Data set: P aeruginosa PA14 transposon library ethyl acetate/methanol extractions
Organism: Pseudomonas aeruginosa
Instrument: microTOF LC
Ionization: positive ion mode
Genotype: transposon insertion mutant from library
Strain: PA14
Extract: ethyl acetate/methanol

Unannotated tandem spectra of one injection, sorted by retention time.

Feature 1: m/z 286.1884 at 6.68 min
# Top, over 70%
186.056; 175.063
# High, 30 to 70%
188.070
# Mid, 10 to 30%
146.061; 147.069; 200.067; 174.056; 184.076; 187.063; 176.072
# Low, up to 10%
160.074; 240.179; 199.103; 211.088

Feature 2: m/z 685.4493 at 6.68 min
# Top, over 70%
144.076; 286.181
# High, 30 to 70%
551.307; 290.130; 402.324; 330.219; 410.264; 597.993; 500.241; 97.105; 339.269; 554.140; 326.247; 399.733

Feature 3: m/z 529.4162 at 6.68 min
# Top, over 70%
183.140; 218.759; 276.167; 163.153; 526.465; 189.149; 291.206
# High, 30 to 70%
489.423; 527.329; 91.054; 525.851; 198.097; 173.136; 265.281

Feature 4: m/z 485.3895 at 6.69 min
# Top, over 70%
386.214; 367.298; 441.192; 237.117; 263.178
# High, 30 to 70%
307.974; 482.341; 383.375; 448.492; 339.880; 453.324; 483.413

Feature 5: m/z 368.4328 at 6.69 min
# Top, over 70%
324.330
# High, 30 to 70%
349.279; 163.145; 317.306; 105.043; 159.116; 327.226

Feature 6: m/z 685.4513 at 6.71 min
# Top, over 70%
286.184; 124.081
# High, 30 to 70%
426.236; 102.066; 213.130; 210.079; 385.224; 661.375; 274.221; 288.201; 95.087; 349.298; 304.194; 664.756

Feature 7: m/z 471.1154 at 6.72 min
# Top, over 70%
172.117
# Mid, 10 to 30%
173.119; 368.344; 471.109
# Low, up to 10%
85.032; 358.265; 83.086; 116.050; 469.290; 174.109; 286.030; 429.300; 244.146; 418.921

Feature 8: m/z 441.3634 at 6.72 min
# Top, over 70%
380.385; 95.081; 352.677
# High, 30 to 70%
297.241; 439.405; 401.276; 256.183; 213.167; 397.239; 381.244; 109.106; 221.132; 403.276; 341.338

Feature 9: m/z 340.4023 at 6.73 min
# Top, over 70%
340.397
# Low, up to 10%
175.071; 285.222; 294.128; 173.086; 319.296

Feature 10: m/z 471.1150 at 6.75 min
# Top, over 70%
172.113
# Mid, 10 to 30%
469.382; 286.040; 123.117
# Low, up to 10%
116.053; 173.122; 131.071; 140.049; 118.050; 174.110; 431.300; 369.338; 148.112; 312.302

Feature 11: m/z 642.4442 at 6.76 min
# Top, over 70%
288.184; 283.255; 260.177; 287.173; 286.184; 564.979
# High, 30 to 70%
275.171; 638.383; 601.332; 253.070; 639.398; 267.267; 246.132; 341.161

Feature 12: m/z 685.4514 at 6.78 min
# Top, over 70%
354.295
# High, 30 to 70%
175.104; 609.404; 166.096; 283.266; 642.464; 683.463; 644.922; 441.191; 638.866; 324.131; 552.330; 558.303; 569.458

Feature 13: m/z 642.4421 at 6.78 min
# Top, over 70%
177.115; 288.197
# High, 30 to 70%
260.156; 113.137; 331.169; 286.182; 280.195; 89.057; 255.225; 123.117; 353.000; 166.163; 117.089; 315.288

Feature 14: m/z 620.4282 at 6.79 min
# Top, over 70%
339.210; 617.514; 166.089; 613.376; 333.994; 613.680; 377.246
# High, 30 to 70%
333.179; 427.311; 188.098; 219.212; 373.197; 501.381; 89.063

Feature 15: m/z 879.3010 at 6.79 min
# Top, over 70%
471.104
# High, 30 to 70%
473.106; 172.116
# Mid, 10 to 30%
472.105
# Low, up to 10%
474.102; 286.035

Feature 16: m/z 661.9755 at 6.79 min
# Top, over 70%
495.264; 439.207
# High, 30 to 70%
551.329; 383.143; 607.396
# Mid, 10 to 30%
496.270; 552.334; 440.217; 327.088; 177.117; 384.147; 608.400; 307.110
# Low, up to 10%
147.114

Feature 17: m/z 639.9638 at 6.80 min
# Top, over 70%
260.167; 283.262
# High, 30 to 70%
312.307; 594.101; 334.192; 133.085; 286.178; 272.156; 116.064; 288.201; 377.227; 637.369; 457.363; 216.136

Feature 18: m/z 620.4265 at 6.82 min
# Top, over 70%
310.328; 145.080; 177.126; 365.309; 472.093; 551.307
# High, 30 to 70%
122.087; 523.282; 219.146; 527.240; 558.409; 392.388; 429.277; 282.291

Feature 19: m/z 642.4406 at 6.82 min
# Top, over 70%
333.179; 144.083; 133.085
# High, 30 to 70%
166.087; 441.714; 571.413; 213.065; 310.204; 552.355; 121.005; 270.172; 314.213; 421.259; 428.221

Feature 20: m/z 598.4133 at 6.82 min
# Top, over 70%
596.288
# High, 30 to 70%
175.096
# Mid, 10 to 30%
258.207; 596.601; 595.382; 595.485; 581.400; 314.293; 412.245; 131.071; 569.352; 579.357; 587.409; 259.088

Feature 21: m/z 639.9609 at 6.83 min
# Top, over 70%
223.127; 277.800; 166.089; 85.102; 159.059; 306.220; 177.109; 303.150; 188.107; 144.083; 421.233; 377.296
# High, 30 to 70%
183.166; 199.121

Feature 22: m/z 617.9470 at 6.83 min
# Top, over 70%
333.179; 177.110
# High, 30 to 70%
330.184; 89.064; 614.581; 189.096; 178.111; 371.143; 421.224; 242.953; 286.170; 419.234; 395.044; 423.276

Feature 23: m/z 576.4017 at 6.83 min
# Top, over 70%
537.315
# High, 30 to 70%
344.277; 147.114; 446.200; 463.367; 166.089; 274.168
# Mid, 10 to 30%
249.152; 291.119; 279.151; 133.085; 538.314; 333.179; 445.196

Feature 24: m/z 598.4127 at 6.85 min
# Top, over 70%
596.295
# High, 30 to 70%
528.368; 89.063; 133.089; 375.194; 439.239; 572.764; 537.313
# Mid, 10 to 30%
305.306; 419.239; 376.156

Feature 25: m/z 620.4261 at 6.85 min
# Top, over 70%
166.089; 333.179; 399.261
# High, 30 to 70%
167.092; 86.099; 537.387; 543.804; 213.111; 523.267; 617.423

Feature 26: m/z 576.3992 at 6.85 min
# Top, over 70%
144.076; 146.095; 177.100; 544.258; 537.323
# High, 30 to 70%
341.326; 546.245; 368.153; 438.438; 244.126; 446.199; 116.023; 347.133; 393.196

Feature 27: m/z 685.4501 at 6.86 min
# Top, over 70%
313.175; 286.192; 372.286; 226.970; 168.025

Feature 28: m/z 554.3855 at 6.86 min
# Top, over 70%
233.236; 421.220; 551.377; 149.138; 175.096; 377.197
# High, 30 to 70%
287.174; 389.276

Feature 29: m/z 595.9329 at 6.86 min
# Top, over 70%
331.297; 217.103; 207.987; 227.134; 419.207; 497.294
# High, 30 to 70%
593.403

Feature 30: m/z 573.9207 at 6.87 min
# Top, over 70%
537.387; 243.221; 368.178; 243.987
# High, 30 to 70%
571.422; 345.152

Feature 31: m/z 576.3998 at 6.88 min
# Top, over 70%
107.072; 537.306; 498.489; 574.465; 326.938; 427.299; 550.275; 177.118; 550.948
# High, 30 to 70%
133.088; 441.313; 538.896; 183.019; 292.121

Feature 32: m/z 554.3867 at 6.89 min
# Top, over 70%
531.523; 552.880; 371.328
# High, 30 to 70%
393.172; 178.111; 417.357; 250.905; 419.430; 421.233; 473.368; 244.127; 551.630; 540.644; 552.172

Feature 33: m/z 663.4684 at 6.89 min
# Top, over 70%
495.266; 551.329
# High, 30 to 70%
439.205
# Mid, 10 to 30%
383.140; 496.269; 607.393; 440.204; 552.331; 608.393
# Low, up to 10%
441.211; 384.143; 327.088; 609.400; 328.078

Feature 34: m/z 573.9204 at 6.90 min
# Top, over 70%
571.414; 83.086; 124.088; 172.073; 214.108
# High, 30 to 70%
347.145; 240.960; 109.099; 199.103; 289.187; 469.341; 365.200; 89.064; 177.118

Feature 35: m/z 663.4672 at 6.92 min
# Top, over 70%
495.266; 551.329
# High, 30 to 70%
439.204; 607.391
# Mid, 10 to 30%
552.333; 383.143; 496.269; 440.208; 327.083; 608.393
# Low, up to 10%
553.334; 384.143; 497.272; 307.106

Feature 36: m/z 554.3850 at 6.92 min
# Top, over 70%
272.167; 551.309; 221.160; 135.108; 538.438
# High, 30 to 70%
363.253; 146.095; 519.454; 538.719; 550.619; 402.337

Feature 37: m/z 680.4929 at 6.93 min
# Top, over 70%
495.262; 551.326; 439.202
# High, 30 to 70%
607.396; 496.267; 440.203; 663.451; 608.388
# Mid, 10 to 30%
552.333; 383.134; 609.382; 553.335
# Low, up to 10%
664.458; 497.269

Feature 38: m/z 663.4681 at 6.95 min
# Top, over 70%
495.263
# High, 30 to 70%
551.325; 439.200
# Mid, 10 to 30%
383.141; 496.263; 607.389; 552.328
# Low, up to 10%
440.207; 327.077; 608.395

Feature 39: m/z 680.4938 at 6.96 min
# Top, over 70%
439.201; 495.262; 607.391
# High, 30 to 70%
496.268; 551.322; 663.456
# Mid, 10 to 30%
440.202; 552.332; 608.391; 383.145; 609.387; 664.466; 384.136
# Low, up to 10%
148.120

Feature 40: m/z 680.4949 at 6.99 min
# Top, over 70%
495.269; 551.325
# High, 30 to 70%
439.203; 607.388; 496.263
# Mid, 10 to 30%
552.332; 608.397; 440.214; 663.436; 383.134; 447.897
# Low, up to 10%
664.445; 384.149; 417.200

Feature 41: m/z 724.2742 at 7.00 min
# Top, over 70%
685.436
# High, 30 to 70%
686.438
# Mid, 10 to 30%
683.231
# Low, up to 10%
495.266; 607.389; 685.234; 684.237; 551.324

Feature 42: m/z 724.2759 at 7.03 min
# Top, over 70%
685.435
# High, 30 to 70%
686.438
# Mid, 10 to 30%
683.231; 495.260
# Low, up to 10%
607.389; 551.329; 439.204; 496.264; 687.438; 685.228

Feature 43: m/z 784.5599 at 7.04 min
# Top, over 70%
122.098
# Mid, 10 to 30%
123.098; 124.089; 425.166
# Low, up to 10%
551.335; 369.267; 712.673; 496.256; 505.275; 297.197; 552.363; 782.577; 663.425; 439.225

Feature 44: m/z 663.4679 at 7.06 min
# Top, over 70%
495.264
# High, 30 to 70%
551.327; 439.201; 383.140
# Mid, 10 to 30%
607.390; 496.265; 552.330; 440.204
# Low, up to 10%
608.392; 327.077; 384.146

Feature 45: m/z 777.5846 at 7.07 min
# Top, over 70%
118.147; 116.146; 153.166; 609.392; 200.120
# High, 30 to 70%
286.180; 608.448

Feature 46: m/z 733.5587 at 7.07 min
# Top, over 70%
689.447; 361.117; 687.409
# High, 30 to 70%
688.452; 177.117; 723.398; 685.439; 552.338; 647.400; 439.184; 535.312

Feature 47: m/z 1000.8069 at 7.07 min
# Top, over 70%
663.448; 551.325; 607.387; 495.258
# High, 30 to 70%
608.390; 496.266; 664.452; 552.331
# Mid, 10 to 30%
665.445; 439.210
# Low, up to 10%
609.399; 553.331; 338.356; 497.277

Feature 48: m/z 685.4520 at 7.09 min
# Top, over 70%
553.330; 440.212; 607.402; 608.376
# High, 30 to 70%
85.102; 290.347; 609.404; 543.953; 133.085; 441.218; 597.337; 89.063; 496.271; 551.321

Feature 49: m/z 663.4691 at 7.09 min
# Top, over 70%
495.264; 551.327
# High, 30 to 70%
439.201; 383.140
# Mid, 10 to 30%
607.387; 552.329; 496.266; 440.200
# Low, up to 10%
327.080; 608.396; 384.140; 553.336

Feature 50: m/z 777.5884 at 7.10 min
# Top, over 70%
495.263; 338.330
# High, 30 to 70%
118.119; 444.827; 383.150; 112.075; 704.715; 607.380

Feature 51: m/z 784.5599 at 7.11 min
# Top, over 70%
122.099
# Mid, 10 to 30%
124.089; 123.101
# Low, up to 10%
551.318; 495.242; 439.199; 607.384

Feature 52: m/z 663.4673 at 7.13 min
# Top, over 70%
495.267; 551.330
# High, 30 to 70%
439.203; 607.392; 496.270
# Mid, 10 to 30%
383.141; 552.332; 440.207; 608.397
# Low, up to 10%
327.074; 497.272; 384.146; 251.050; 553.336

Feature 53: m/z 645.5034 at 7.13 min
# Top, over 70%
601.344
# High, 30 to 70%
602.350; 641.529; 256.234; 603.345; 643.579

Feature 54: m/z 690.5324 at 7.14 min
# Top, over 70%
686.443; 687.442
# Mid, 10 to 30%
688.459
# Low, up to 10%
537.374; 685.447; 685.820

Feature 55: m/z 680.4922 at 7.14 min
# Top, over 70%
495.263; 607.388; 551.330
# High, 30 to 70%
439.207; 496.267; 608.401; 663.456
# Mid, 10 to 30%
383.142; 552.336; 327.065; 609.382; 286.181; 440.200; 664.462

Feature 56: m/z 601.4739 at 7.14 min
# Top, over 70%
601.466
# Low, up to 10%
273.230; 172.073; 599.353; 535.838; 501.340; 395.171

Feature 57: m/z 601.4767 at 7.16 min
# Top, over 70%
598.390; 490.749; 137.026; 502.295
# High, 30 to 70%
518.365; 375.923; 490.283; 599.311; 598.577

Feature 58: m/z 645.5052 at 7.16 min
# Top, over 70%
602.336; 244.156; 601.330

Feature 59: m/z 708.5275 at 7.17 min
# Top, over 70%
495.267; 551.330
# High, 30 to 70%
607.391; 439.200; 663.452; 496.263
# Mid, 10 to 30%
608.390; 552.319; 383.141; 327.068; 664.454; 440.195
# Low, up to 10%
497.261; 235.793

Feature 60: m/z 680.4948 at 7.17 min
# Top, over 70%
439.199; 495.270; 551.330
# High, 30 to 70%
607.393; 663.449; 552.336
# Mid, 10 to 30%
496.276; 608.406; 383.136; 440.203; 643.127; 588.491; 664.446
# Low, up to 10%
251.057

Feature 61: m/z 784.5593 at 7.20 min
# Top, over 70%
122.100
# Mid, 10 to 30%
124.089; 123.097; 495.260; 663.442; 551.335
# Low, up to 10%
607.386; 496.257; 271.179; 409.167; 403.309; 608.497; 118.092; 286.170

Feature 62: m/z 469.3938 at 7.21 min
# Top, over 70%
172.118
# High, 30 to 70%
116.056; 173.111
# Mid, 10 to 30%
266.102; 287.033; 251.178; 467.327; 270.245; 467.451

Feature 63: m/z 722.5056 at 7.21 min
# Top, over 70%
685.435
# High, 30 to 70%
551.328; 607.384; 495.265
# Mid, 10 to 30%
439.199; 663.445; 383.138; 664.454; 608.392; 686.432; 552.328
# Low, up to 10%
496.260; 217.103; 609.411

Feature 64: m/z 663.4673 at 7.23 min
# Top, over 70%
495.266; 551.328
# High, 30 to 70%
439.203; 383.140
# Mid, 10 to 30%
607.392; 496.268; 552.331; 440.205; 608.396
# Low, up to 10%
384.147; 327.080; 553.335; 497.271; 307.107

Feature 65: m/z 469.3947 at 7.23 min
# Top, over 70%
172.118
# High, 30 to 70%
278.077; 286.039
# Mid, 10 to 30%
102.098; 435.387; 202.164; 270.236; 116.050; 140.148; 426.337

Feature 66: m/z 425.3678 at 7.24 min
# Top, over 70%
423.324
# Mid, 10 to 30%
354.175
# Low, up to 10%
408.158; 339.222; 391.278; 317.215; 408.291; 422.339; 422.739; 392.275; 393.273; 201.168

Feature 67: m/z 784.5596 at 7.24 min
# Top, over 70%
122.100
# Mid, 10 to 30%
607.387; 123.100
# Low, up to 10%
124.088; 663.452; 495.269

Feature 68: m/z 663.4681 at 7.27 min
# Top, over 70%
495.266; 551.327
# High, 30 to 70%
439.199; 383.142; 607.393; 496.271
# Mid, 10 to 30%
552.338; 497.279; 440.211; 307.114
# Low, up to 10%
553.321; 384.138; 608.392; 612.577

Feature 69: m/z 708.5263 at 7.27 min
# Top, over 70%
495.267
# High, 30 to 70%
607.392; 551.328; 663.465; 439.201
# Mid, 10 to 30%
496.276; 608.402; 552.334; 664.470; 383.145; 497.257; 553.334
# Low, up to 10%
363.169; 440.209

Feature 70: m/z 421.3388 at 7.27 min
# Top, over 70%
149.026; 407.287
# High, 30 to 70%
217.188; 391.266; 419.335; 177.160; 202.128; 122.038; 382.365; 251.178; 280.164; 365.255; 408.305; 393.265

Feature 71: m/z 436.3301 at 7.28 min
# Top, over 70%
381.260
# High, 30 to 70%
149.022; 351.219; 289.350; 155.126; 365.225; 107.091; 380.260; 270.314; 377.297; 338.284; 233.227
# Mid, 10 to 30%
349.167; 421.307

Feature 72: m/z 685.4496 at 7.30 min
# Top, over 70%
122.100
# High, 30 to 70%
288.202
# Mid, 10 to 30%
551.323; 449.228; 189.167; 123.107; 344.278; 371.181; 140.103; 327.065; 393.170; 649.676; 298.221; 319.183

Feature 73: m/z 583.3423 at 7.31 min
# Top, over 70%
497.279
# High, 30 to 70%
441.198; 498.286; 379.318; 172.123; 239.173; 306.221; 188.160; 314.248; 327.158
# Mid, 10 to 30%
425.378; 539.317; 579.697; 294.151

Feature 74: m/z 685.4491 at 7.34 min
# Top, over 70%
286.181; 288.200; 260.167; 337.143; 287.185; 682.592
# High, 30 to 70%
311.294; 149.037; 210.163; 512.462; 122.934; 527.227; 122.098; 528.237

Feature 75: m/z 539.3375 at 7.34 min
# Top, over 70%
497.277
# Mid, 10 to 30%
441.218; 537.402; 498.298; 422.346
# Low, up to 10%
254.066; 279.141; 467.364; 536.587; 110.094; 453.379; 254.246; 442.219; 499.686

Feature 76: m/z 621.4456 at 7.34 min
# Top, over 70%
621.437
# Low, up to 10%
449.239; 521.287; 409.147; 450.235; 522.266; 228.177; 417.227; 224.949; 327.250; 568.349; 495.292; 243.958; 367.237

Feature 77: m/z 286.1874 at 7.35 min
# Top, over 70%
286.183
# High, 30 to 70%
175.066
# Mid, 10 to 30%
186.058; 144.091; 189.077; 146.064; 187.068; 133.042; 147.072; 174.056; 148.066; 176.067; 284.323; 190.079

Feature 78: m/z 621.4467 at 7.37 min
# Top, over 70%
495.278
# High, 30 to 70%
328.265; 213.037; 574.871; 234.025; 223.051; 340.362; 537.314; 369.145; 525.530; 442.210; 457.254; 455.321; 521.257

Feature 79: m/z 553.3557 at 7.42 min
# Top, over 70%
497.277
# High, 30 to 70%
498.286
# Mid, 10 to 30%
441.214; 551.458; 550.623
# Low, up to 10%
442.215; 551.614; 196.111; 451.994; 550.509; 443.954; 538.309; 499.278

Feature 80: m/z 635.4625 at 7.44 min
# Top, over 70%
509.309
# High, 30 to 70%
341.267; 633.408; 589.418; 297.186; 146.102
# Mid, 10 to 30%
254.055; 295.193; 633.753; 197.111; 204.117; 632.437; 573.892; 586.373

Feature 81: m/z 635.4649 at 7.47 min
# Top, over 70%
509.305
# High, 30 to 70%
633.434; 574.733; 363.258
# Mid, 10 to 30%
597.743; 417.291; 199.130; 334.320; 510.303; 598.631; 507.495

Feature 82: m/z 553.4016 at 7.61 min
# Top, over 70%
313.181
# Mid, 10 to 30%
550.626
# Low, up to 10%
314.190; 263.198; 312.172; 315.178

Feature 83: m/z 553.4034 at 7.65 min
# Top, over 70%
313.183
# Mid, 10 to 30%
314.183
# Low, up to 10%
315.187; 263.198

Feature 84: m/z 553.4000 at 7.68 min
# Top, over 70%
313.180
# High, 30 to 70%
553.394; 314.191
# Mid, 10 to 30%
551.629; 315.181; 550.631; 551.487; 312.175
# Low, up to 10%
379.007; 286.176; 140.140; 263.209; 327.295; 551.360

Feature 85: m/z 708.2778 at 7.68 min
# Top, over 70%
667.234
# High, 30 to 70%
669.229; 668.244
# Mid, 10 to 30%
651.206; 670.236
# Low, up to 10%
433.116; 333.052; 652.195; 317.042; 383.078; 685.254; 635.196; 653.218; 299.028

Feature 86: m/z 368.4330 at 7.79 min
# Top, over 70%
324.318
# High, 30 to 70%
172.123; 185.893; 366.309; 284.287
# Mid, 10 to 30%
234.884

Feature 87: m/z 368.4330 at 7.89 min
# Top, over 70%
324.326
# Mid, 10 to 30%
223.831

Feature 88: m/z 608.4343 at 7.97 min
# Top, over 70%
605.401
# High, 30 to 70%
280.974; 567.465; 374.070; 606.122

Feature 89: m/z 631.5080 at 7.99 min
# Top, over 70%
474.308
# High, 30 to 70%
530.382; 418.243
# Mid, 10 to 30%
586.438; 362.191; 531.389; 475.321; 587.419; 342.210
# Low, up to 10%
419.266; 544.280; 282.159; 420.252; 153.111

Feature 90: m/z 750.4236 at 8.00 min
# Top, over 70%
709.379
# High, 30 to 70%
711.383
# Mid, 10 to 30%
710.380; 712.385
# Low, up to 10%
260.156; 164.147; 162.129; 693.328; 655.314; 196.110

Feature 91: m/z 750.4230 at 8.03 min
# Top, over 70%
709.381
# High, 30 to 70%
711.380; 710.395
# Mid, 10 to 30%
693.351; 694.339
# Low, up to 10%
631.431; 76.071; 712.397; 371.732; 489.181; 615.464; 122.094; 149.130; 553.072
